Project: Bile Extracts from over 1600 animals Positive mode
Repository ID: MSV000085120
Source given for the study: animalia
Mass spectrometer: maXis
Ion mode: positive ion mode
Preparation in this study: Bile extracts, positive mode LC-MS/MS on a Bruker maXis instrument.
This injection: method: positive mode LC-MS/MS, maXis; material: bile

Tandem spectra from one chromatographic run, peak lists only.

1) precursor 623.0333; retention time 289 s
331.9554 16
393.9694 22
413.9755 12
415.9701 13
455.9859 16
475.9938 23
477.9874 42
540.0052 100
558.0172 32
623.0323 88

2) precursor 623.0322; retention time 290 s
331.9504 12
393.9664 21
413.9750 13
415.9709 15
455.9860 20
475.9950 21
477.9879 37
540.0076 100
558.0146 31
623.0320 86

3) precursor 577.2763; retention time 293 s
142.9363 40
457.3058 7
457.3355 8
458.3298 9
478.3648 10
522.2334 9
538.2444 24
539.2607 8
557.2512 9
577.2752 100

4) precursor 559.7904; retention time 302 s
126.0502 19
138.0534 22
144.0618 29
167.0339 17
186.0751 28
197.0402 16
204.0864 42
264.2701 22
274.0962 18
282.2798 100

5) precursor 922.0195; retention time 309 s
135.0022 6
184.0778 8
343.0364 6
724.3021 6
791.1976 6
922.0130 100

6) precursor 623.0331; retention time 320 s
331.9510 13
393.9721 26
413.9748 14
415.9713 17
455.9876 22
475.9927 19
477.9899 41
540.0057 100
558.0174 37
623.0302 89

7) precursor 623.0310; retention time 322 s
331.9552 14
393.9723 17
415.9724 16
455.9879 18
475.9940 29
477.9912 35
540.0072 86
541.0089 13
558.0167 30
623.0325 100

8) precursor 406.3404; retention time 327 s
333.2779 15
333.3206 100
334.2914 14
334.3290 33
339.2178 11
360.2867 14
360.3373 71
361.3282 21
362.3494 30
406.3399 86

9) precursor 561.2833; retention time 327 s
142.9358 100
143.9388 3
144.9323 7
201.1549 2
365.3204 6
366.3232 2
441.3301 14
442.3223 5
559.2607 2
561.2762 40

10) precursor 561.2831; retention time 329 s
101.0586 2
115.0465 2
142.9067 9
142.9362 100
142.9750 3
144.9346 6
441.2573 3
441.3422 14
442.3324 5
561.2794 33

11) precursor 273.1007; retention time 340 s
140.0453 6
167.0572 58
168.0549 4
172.0085 3
185.0670 100
186.0731 12
195.0591 4
209.1407 4
213.0548 7
273.1015 30

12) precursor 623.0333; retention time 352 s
331.9548 16
393.9695 21
413.9750 15
415.9730 17
455.9840 17
475.9915 23
477.9906 44
540.0092 100
558.0182 31
623.0315 94

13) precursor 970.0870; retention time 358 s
276.8700 3
348.9902 11
349.0586 100
350.0620 13
351.0632 5
367.0731 6
390.0973 3
643.9233 5
644.0173 32
644.9951 5

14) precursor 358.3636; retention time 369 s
314.3427 5
340.2754 5
340.3284 6
340.3605 6
358.3688 100

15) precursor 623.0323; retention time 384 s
331.9480 13
393.9677 24
413.9776 16
415.9675 16
455.9879 31
475.9964 21
477.9860 37
540.0073 100
558.0114 32
623.0325 87

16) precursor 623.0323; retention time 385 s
331.9528 12
393.9698 26
413.9762 15
415.9699 18
455.9869 20
475.9933 28
477.9895 40
540.0046 100
558.0175 42
623.0312 84

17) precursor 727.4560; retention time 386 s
134.9992 6
184.0775 5
727.4603 100

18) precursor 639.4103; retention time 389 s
135.0042 2
216.0874 1
262.9067 1
328.2360 1
639.4078 100

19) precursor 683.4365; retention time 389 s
184.0788 6
192.9594 4
205.1483 6
207.0509 4
262.1006 4
377.1772 4
622.0156 12
683.4268 100

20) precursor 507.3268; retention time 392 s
104.1055 18
125.0010 7
129.0483 2
171.0564 3
184.0720 24
190.1462 3
467.2419 8
507.3219 100

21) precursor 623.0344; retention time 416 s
331.9554 15
393.9699 26
413.9762 16
415.9682 13
455.9855 16
475.9911 27
477.9901 43
540.0038 94
558.0161 30
623.0318 100

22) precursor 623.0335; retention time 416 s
331.9536 13
393.9695 19
413.9770 16
455.9854 19
475.9980 19
477.9870 36
540.0073 100
541.0182 13
558.0161 26
623.0322 81

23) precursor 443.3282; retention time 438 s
117.0665 6
132.0768 7
146.0575 26
159.0742 11
159.0910 12
188.0677 100
189.0720 11
205.0948 8
375.2245 7
376.2281 8

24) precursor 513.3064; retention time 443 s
123.1208 5
132.0421 6
134.9713 6
174.9484 6
256.2566 17
256.3084 6
257.2680 5
283.2632 18
284.2690 7
513.3017 100

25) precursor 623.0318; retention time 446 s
331.9543 13
393.9702 30
413.9783 15
415.9686 12
455.9813 18
475.9876 19
477.9881 48
540.0065 100
558.0176 44
623.0309 93

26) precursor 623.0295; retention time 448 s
333.9505 10
393.9699 22
413.9683 16
415.9660 14
455.9877 19
475.9916 18
477.9895 44
540.0034 100
558.0118 37
623.0295 75

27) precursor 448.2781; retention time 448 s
188.0237 5
313.2560 5
331.2109 8
331.2439 6
332.2166 7
345.2219 8
448.2811 100

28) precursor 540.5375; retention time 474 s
200.9492 19
256.2623 100
257.2640 28
274.2746 12
283.2621 52
284.2878 58
311.2927 83
312.2939 17
476.3110 22
540.5370 71

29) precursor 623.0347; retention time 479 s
331.9547 13
393.9663 30
413.9725 16
415.9525 12
455.9875 20
475.9937 25
477.9884 45
540.0019 100
558.0234 36
623.0290 96

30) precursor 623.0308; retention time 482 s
331.9540 15
393.9727 27
413.9816 12
455.9824 20
475.9927 19
477.9901 38
540.0057 100
541.0097 20
558.0153 28
623.0299 77

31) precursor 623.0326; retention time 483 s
393.9681 25
413.9640 20
415.9684 20
455.9825 32
475.9866 27
477.9886 49
540.0061 100
541.0140 19
558.0128 40
623.0298 81

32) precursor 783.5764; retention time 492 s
98.9780 6
124.9929 6
174.9475 11
184.0328 10
184.0718 100
185.0677 9
200.9525 13
226.9513 6
393.2922 12
413.2661 24

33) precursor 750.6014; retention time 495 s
184.0714 8
189.0136 4
301.1394 13
302.1429 2
360.3259 2
413.2633 100
414.2671 26
415.2670 3
454.2954 2

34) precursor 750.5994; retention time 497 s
171.0037 2
184.0755 13
189.0118 4
200.9565 4
301.1336 9
360.3162 2
413.2644 100
414.2655 20
415.2612 6

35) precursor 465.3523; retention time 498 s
135.0039 14
330.2090 4
465.3533 100

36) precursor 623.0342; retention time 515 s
331.9560 13
393.9652 27
413.9631 14
455.9839 36
475.9932 34
477.9876 30
539.9136 11
540.0030 100
558.0088 23
623.0291 86

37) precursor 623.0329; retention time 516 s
331.9543 17
351.9582 23
393.9694 22
415.9648 29
455.9834 25
475.9768 17
477.9822 41
540.0071 100
558.0156 33
623.0330 89

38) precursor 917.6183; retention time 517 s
259.1663 19
415.1741 100
416.1808 28
471.2386 91
472.2388 21
527.2419 20
527.2975 86
528.3000 25
563.2244 22
581.2319 19

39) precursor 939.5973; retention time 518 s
134.9996 1
158.9555 2
200.9467 2
216.9154 1
226.9460 4
394.8792 1
661.3703 2
937.5280 1
937.5820 3
939.5990 100

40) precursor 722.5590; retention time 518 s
134.9908 13
184.0728 18
200.9540 33
216.9227 14
226.9362 14
242.9328 9
244.9779 24
270.9660 9
310.9271 9
722.5567 100

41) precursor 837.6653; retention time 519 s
146.9772 33
184.0723 40
200.9509 14
226.9493 100
430.9153 19
652.5870 24
653.5968 15
654.6194 16
776.5892 19
778.5983 22

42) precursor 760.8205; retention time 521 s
158.9619 28
184.0719 100
200.9505 26
216.9214 24
226.9480 46
284.9108 8
286.9593 14
310.9235 8
352.8965 13
420.9146 8

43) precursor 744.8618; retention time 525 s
158.9638 7
184.0751 25
200.9485 100
218.9145 8
226.9509 30
268.8612 11
270.9582 11
294.8804 7
336.9322 27
404.9222 8

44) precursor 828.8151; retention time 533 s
158.9661 8
184.0709 100
185.0729 12
200.9522 22
216.9183 18
218.9089 7
226.9479 47
286.9099 8
352.8998 13
422.9392 9

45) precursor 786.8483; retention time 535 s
158.9638 10
174.9532 10
184.0734 100
200.9471 24
226.9529 25
242.9377 13
244.9844 18
310.9231 16
378.9209 17
447.3385 8

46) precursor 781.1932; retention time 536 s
134.9936 3
174.9481 3
200.9469 11
226.9368 7
226.9547 9
274.8820 3
310.9317 4
337.9220 3
380.9274 3
781.1929 100

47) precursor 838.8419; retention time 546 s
146.9798 9
158.9626 18
184.0737 11
200.9493 11
226.9079 8
226.9508 100
294.9384 15
362.9109 12
430.9115 22
778.6074 8

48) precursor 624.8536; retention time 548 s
158.9603 8
216.9220 8
226.9494 13
455.9913 5
475.9827 5
540.0065 15
558.0175 7
622.0358 100
622.9721 5
623.0367 22

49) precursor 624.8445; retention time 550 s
158.9655 7
216.9171 9
226.9496 12
393.9691 5
476.0018 4
477.9899 4
539.9971 16
558.0154 9
622.0277 100
623.0333 18

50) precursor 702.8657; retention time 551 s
158.9608 29
184.0700 5
200.9457 14
226.9488 100
227.9541 8
232.1469 4
244.9801 6
294.9381 5
362.8680 5
362.9239 15

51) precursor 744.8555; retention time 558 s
134.9967 7
158.9618 13
200.9514 100
216.9194 6
218.9167 5
226.9471 16
270.9801 13
336.9204 30
344.8521 4
404.8996 8

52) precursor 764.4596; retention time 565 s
135.0006 8
158.9630 88
200.9494 17
216.9217 9
218.9141 7
226.9503 100
336.9383 6
560.4675 15
560.5042 28
561.5124 14

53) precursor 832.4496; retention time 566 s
158.9640 46
200.9433 6
216.9235 5
218.9206 5
226.9493 100
227.9565 8
294.9459 5
526.2497 6
560.5123 12
561.5034 5

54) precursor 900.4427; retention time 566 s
158.9639 37
200.9445 6
216.9214 9
218.9188 7
226.9494 100
294.9184 4
362.9198 4
420.8810 5
560.4872 16
561.4990 5

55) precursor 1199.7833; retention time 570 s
226.9303 7
226.9540 13
270.9799 5
420.8849 6
430.9125 3
516.9256 4
1197.6510 5
1197.7130 4
1197.7722 7
1199.7784 100

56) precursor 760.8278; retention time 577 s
158.9632 30
200.9516 35
216.9195 59
218.9117 23
226.9499 100
294.9421 13
336.9276 11
352.8940 18
354.8760 12
362.9341 12

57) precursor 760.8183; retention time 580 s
158.9628 23
184.0617 10
200.9546 21
216.9213 47
218.9090 15
226.9460 100
227.9508 11
284.9124 8
352.8933 20
420.8890 9

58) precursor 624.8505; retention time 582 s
158.9653 14
216.9228 30
218.9177 10
226.9472 35
311.3052 8
477.9668 8
540.0040 19
558.0180 8
622.0318 100
623.0202 26

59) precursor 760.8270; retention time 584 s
158.9658 19
184.0667 7
200.9548 16
216.9189 24
218.9122 11
226.9494 100
227.9554 9
352.8923 14
420.8831 7
422.8772 6

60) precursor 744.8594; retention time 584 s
134.9954 11
158.9613 7
200.9512 100
216.9231 10
226.9447 23
268.9396 6
270.9744 25
336.8724 7
336.9231 34
362.9184 7

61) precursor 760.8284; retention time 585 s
158.9561 13
200.9502 11
216.9204 27
218.9189 28
226.8963 8
226.9503 100
352.8542 6
352.8846 10
362.9328 8
420.8730 10

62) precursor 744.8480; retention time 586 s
134.9956 7
158.9644 9
200.9515 100
201.9560 5
226.9547 26
270.9767 14
294.9161 5
336.9149 19
404.8777 6
404.9064 6

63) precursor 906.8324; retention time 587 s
158.9626 10
200.9473 13
226.9487 100
227.9528 5
294.9423 9
336.9218 5
362.9200 40
430.9140 18
498.9005 5
566.8962 4

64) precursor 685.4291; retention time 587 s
158.9628 20
162.0485 9
200.9498 6
216.9217 22
217.9030 6
226.9533 42
244.9674 8
358.1852 6
683.5080 37
685.4359 100

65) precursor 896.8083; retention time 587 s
158.9609 13
216.9193 40
218.9237 14
226.9491 100
336.9275 13
352.8930 20
354.8867 10
362.9233 16
420.8884 26
422.9406 13

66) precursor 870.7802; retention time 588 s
134.9958 7
158.9589 15
200.9506 24
216.9221 9
218.9256 11
226.9108 10
226.9502 100
270.9760 30
294.9471 11
326.9002 9

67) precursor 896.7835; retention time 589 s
158.9623 20
216.9224 29
218.9156 15
226.9512 100
227.9491 12
270.9804 11
352.8945 18
362.9391 10
420.8860 18
430.8966 14

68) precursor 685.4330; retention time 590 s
685.4337 100

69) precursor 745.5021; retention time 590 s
135.0017 23
200.9495 100
226.9482 22
268.9328 11
270.9756 30
336.9238 25
404.9145 9
685.3423 11
685.4357 47
686.4418 18

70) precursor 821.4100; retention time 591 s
135.0010 3
158.9624 3
200.9545 7
216.9265 7
226.9474 9
685.2949 8
685.4373 100
686.4360 44
687.3753 3
687.4379 12

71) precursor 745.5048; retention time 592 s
134.9942 11
200.9487 100
226.9503 38
269.9980 7
270.9751 35
336.9249 14
404.9230 13
685.3932 12
685.4355 25
686.4355 7

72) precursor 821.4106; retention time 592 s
158.9626 11
176.0669 7
216.9164 12
226.9492 38
336.8863 9
410.8598 7
685.4370 100
686.3745 9
686.4407 43
687.4251 13

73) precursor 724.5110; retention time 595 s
226.9487 2
588.5291 12
589.5370 5
685.2654 2
685.4326 100
686.3046 2
686.4373 36
687.4426 4

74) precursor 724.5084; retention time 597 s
226.9518 4
588.5287 13
589.5289 6
685.4310 100
686.4407 32
687.4270 6

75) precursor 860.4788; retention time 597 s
158.9633 35
198.1287 12
199.1080 7
200.9526 14
216.9113 10
218.9336 9
226.9485 100
227.9453 8
380.9563 8
588.5326 9

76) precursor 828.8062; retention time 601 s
158.9607 12
200.9501 18
216.9191 30
218.9229 14
226.9502 100
270.9826 7
294.9440 11
420.8846 22
422.8831 7
430.8987 13

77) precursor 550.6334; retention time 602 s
107.9646 5
175.9450 5
216.9203 6
218.9200 10
264.2638 11
296.3201 5
298.3463 10
548.8610 6
550.6318 100

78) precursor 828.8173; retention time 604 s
158.9648 36
216.9179 46
226.9046 12
226.9516 100
336.9293 13
352.8935 25
362.9180 11
420.8858 17
430.8972 11
488.8808 14

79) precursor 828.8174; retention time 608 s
135.0012 14
158.9609 18
200.9488 12
216.9243 25
226.9513 100
270.9727 14
352.8951 23
354.8952 12
362.9271 15
420.8924 24

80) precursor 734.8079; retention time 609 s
134.9998 14
158.9638 35
200.9494 27
216.9190 9
226.9493 100
270.9778 33
324.8716 9
326.8882 9
329.9682 7
430.9195 12

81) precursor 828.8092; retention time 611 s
158.9653 16
216.9240 23
218.9196 12
226.9479 100
336.9241 10
352.9002 11
354.8940 10
420.8854 13
422.8807 7
430.9201 12

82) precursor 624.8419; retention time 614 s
158.9634 22
216.9227 26
218.9112 9
226.9492 26
340.3559 7
393.9661 8
539.9937 11
621.9217 7
622.0296 100
623.0241 10

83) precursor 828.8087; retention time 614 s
158.9595 12
200.9510 17
216.9207 20
218.9193 7
226.9475 100
294.9325 11
352.8955 10
362.9077 15
420.8759 10
488.8577 7

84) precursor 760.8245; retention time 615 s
135.0038 11
158.9635 22
200.9516 16
216.9221 41
218.9142 17
226.9511 100
294.9250 13
336.9196 11
352.8839 12
362.9273 9

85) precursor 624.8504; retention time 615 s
158.9619 22
200.9526 18
216.9204 27
226.9475 44
270.9814 7
477.9807 8
540.0095 25
558.0240 11
622.0213 100
623.0302 28

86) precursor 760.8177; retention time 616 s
158.9563 11
200.9496 10
216.9216 39
218.9172 14
226.9517 100
270.9713 11
352.8867 15
362.9266 12
420.8865 9
488.8636 8

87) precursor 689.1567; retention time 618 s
167.0573 12
216.9193 20
226.9504 34
239.0900 11
359.0168 12
361.0157 18
685.4307 21
686.4350 19
687.4326 12
689.1589 100

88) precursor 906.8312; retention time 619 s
158.9592 9
200.9570 6
216.9181 5
226.9508 100
227.9544 7
294.9381 17
362.9278 40
430.9130 28
498.8985 9
566.8686 5

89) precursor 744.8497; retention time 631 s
135.0018 24
200.9516 100
216.9228 6
226.9513 27
270.9250 8
270.9771 43
336.9303 26
404.9159 7
406.9616 7
678.6056 10

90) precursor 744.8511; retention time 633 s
134.9998 14
158.9623 15
200.9514 100
226.9494 38
270.9302 8
270.9725 54
336.9209 22
404.9120 6
406.9227 8
474.9323 7

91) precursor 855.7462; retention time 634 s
135.0010 10
158.9637 29
200.9507 15
226.9487 100
243.9337 21
244.9824 13
270.9674 12
362.9242 12
378.9185 14
430.9105 13

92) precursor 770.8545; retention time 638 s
158.9631 16
226.8954 5
226.9492 100
227.9512 4
294.9304 7
298.0217 2
362.9209 12
363.9182 2
430.9096 7

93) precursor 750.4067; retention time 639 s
135.0020 6
216.9183 6
226.9479 9
270.9689 7
616.5632 12
709.3833 100
710.3838 46
711.2852 8
711.3848 55
712.3849 22

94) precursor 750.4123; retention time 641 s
135.0024 8
216.9174 8
226.9457 15
616.5533 11
709.2169 7
709.3856 100
710.3158 10
710.3977 28
711.3804 43
712.3810 13

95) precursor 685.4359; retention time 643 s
135.0018 7
158.9673 10
216.9188 10
218.9212 8
226.9300 11
226.9537 17
616.5128 11
616.5627 16
617.5470 10
685.4373 100

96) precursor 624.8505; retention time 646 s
158.9607 18
200.9513 16
216.9206 33
218.9238 10
226.9476 39
311.2908 10
540.0053 23
621.9228 9
622.0303 100
623.0349 15

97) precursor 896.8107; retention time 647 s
200.9443 12
216.9137 16
218.9212 13
226.9516 100
294.9415 13
352.8557 9
352.8902 14
353.8975 12
420.8870 11
430.9148 9

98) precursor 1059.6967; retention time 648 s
158.9618 74
200.9505 9
226.9509 100
227.9536 8
362.9265 33
379.9132 11
446.9039 7
447.9008 8
448.9084 10
516.9302 13

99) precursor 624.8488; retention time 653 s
158.9604 21
200.9495 12
216.9206 25
226.9485 38
393.9575 7
477.9905 7
540.0242 14
558.0295 8
622.0248 100
623.0388 18

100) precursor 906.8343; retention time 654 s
158.9630 6
226.9491 100
270.9851 6
279.1646 4
294.9339 10
362.9245 57
363.9276 4
430.9095 36
498.9000 11
566.8936 8
